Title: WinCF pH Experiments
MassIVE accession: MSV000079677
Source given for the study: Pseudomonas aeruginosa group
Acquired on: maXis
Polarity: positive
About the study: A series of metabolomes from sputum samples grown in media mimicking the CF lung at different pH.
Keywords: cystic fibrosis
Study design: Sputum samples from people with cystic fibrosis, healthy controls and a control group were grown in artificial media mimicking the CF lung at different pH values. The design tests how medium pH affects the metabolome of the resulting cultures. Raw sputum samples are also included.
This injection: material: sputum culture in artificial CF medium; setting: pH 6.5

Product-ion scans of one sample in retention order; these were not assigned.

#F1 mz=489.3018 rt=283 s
244.1708	17
257.1646	18
341.3333	17
388.9601	20
395.4675	24
413.2696	62
414.3540	16
431.2794	17
465.1126	19
470.2917	43
471.3194	38
472.3081	17
474.2628	17
489.3032	100

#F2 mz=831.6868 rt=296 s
163.9263	12
184.0728	100
264.2642	8
289.1571	12
400.8181	11
415.0342	12
558.8621	13
630.6048	10
648.6425	13
682.2423	10
698.1544	10
713.0074	9
808.0165	9
828.7380	8

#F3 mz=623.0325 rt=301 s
105.9864	38
121.0774	34
156.0719	34
281.2549	35
353.9555	33
362.2700	35
374.1976	41
472.0793	34
477.9840	57
540.0028	100
540.1446	48
619.9429	40
620.2399	40
623.0347	75

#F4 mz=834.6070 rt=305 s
175.0369	13
184.0732	100
185.0731	12
343.2198	12
354.8808	13
373.2833	17
374.2792	13
415.2243	14
419.1871	11
426.3290	23
437.1969	12
547.0126	14
649.4625	15
831.7067	12

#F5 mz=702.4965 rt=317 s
164.9266	7
175.0367	7
184.0718	40
220.1452	9
265.9663	9
288.2887	100
289.2850	15
314.3762	9
351.0413	10
354.2965	8
438.1920	7
534.8899	7
605.5348	8
669.2147	8

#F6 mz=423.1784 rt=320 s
73.8880	10
141.9699	12
142.9370	100
163.1431	13
169.1539	12
179.0517	11
184.1087	15
211.1432	13
224.1270	10
256.3011	12
307.1820	15
339.2318	11
355.2101	13
404.3753	13

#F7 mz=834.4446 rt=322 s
157.1192	10
184.0733	59
245.0663	10
395.2897	11
419.2450	15
420.2412	9
424.7448	9
430.1697	8
435.5295	9
437.1916	100
438.2002	21
439.1962	11
569.1440	12
635.8421	8

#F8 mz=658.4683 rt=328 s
119.0841	12
120.0862	11
126.0574	9
233.0617	12
242.2803	17
244.2618	100
245.2640	23
246.2676	11
380.1188	10
417.9828	9
437.1937	21
438.1866	16
492.6798	12
577.1331	10

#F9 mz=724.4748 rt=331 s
152.1385	4
184.0739	4
288.2937	4
301.2915	4
310.2703	8
310.3329	3
311.2739	4
320.7918	3
387.8942	4
437.1924	100
437.3439	3
438.1951	43
439.2019	11

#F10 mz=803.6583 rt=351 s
135.0033	16
136.8303	16
144.9340	16
165.0580	15
184.0699	100
354.3078	15
389.1791	14
391.2996	15
392.3114	57
393.2209	14
393.3194	14
476.2600	14
557.1474	15
591.3451	15

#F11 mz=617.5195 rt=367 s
103.0418	8
133.0849	9
161.1865	8
282.2823	8
316.2225	9
316.3206	10
318.2381	38
319.2366	11
320.2538	100
321.2552	50
323.2960	8
339.3006	8
389.3402	9
475.2144	13

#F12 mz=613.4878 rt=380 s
133.0816	7
164.1499	7
184.0702	7
274.9722	7
317.2620	7
318.2397	100
319.2403	27
321.1972	7
347.2227	7
410.8724	7
518.3164	11
519.3453	8
532.2720	7
545.3391	7
